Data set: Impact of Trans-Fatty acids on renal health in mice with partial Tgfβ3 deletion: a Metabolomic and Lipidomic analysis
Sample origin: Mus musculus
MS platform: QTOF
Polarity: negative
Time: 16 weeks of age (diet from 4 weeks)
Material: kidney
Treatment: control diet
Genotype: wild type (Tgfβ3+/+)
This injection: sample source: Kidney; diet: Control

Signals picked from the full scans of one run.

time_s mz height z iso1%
2139 316.798 1.8e3 - -
2139 980.529 1.6e3 - -
2139 926.575 1.5e3 - -
2139 689.671 1.5e3 - -
2139 978.528 1.4e3 - -
2139 917.517 1.4e3 - -
2139 296.865 1.4e3 - -
2139 390.725 1.3e3 - -
2139 1360.365 1.3e3 - -
2139 1208.378 1.2e3 - -
2139 1072.438 1.1e3 - -
2139 961.512 1.1e3 - -
2139 624.723 1.0e3 - -
2140 72.939 3.9e3 - -
2140 994.510 3.6e3 1 32
2140 1037.439 2.2e3 1 48
2140 918.578 1.9e3 - -
2140 511.735 1.4e3 - -
2140 466.726 1.3e3 - -
2140 1578.226 1.1e3 - -
2140 620.733 1.0e3 - -
2141 624.654 3.9e3 - -
2141 216.873 3.9e3 - -
2141 770.585 3.8e3 - -
2141 260.863 3.5e3 - -
2141 540.741 2.3e3 - -
2141 248.807 2.2e3 - -
2141 478.724 2.0e3 - -
2141 1070.440 2.0e3 - -
2141 924.509 1.8e3 - -
2141 618.739 1.7e3 - -
2141 1284.363 1.5e3 - -
2141 242.798 1.5e3 - -
2141 1216.434 1.4e3 - -
2141 332.721 1.1e3 - -
2142 775.652 3.1e3 - -
2142 342.854 2.5e3 - -
2142 998.508 1.9e3 - -
2142 218.811 1.8e3 - -
2142 1144.437 1.6e3 - -
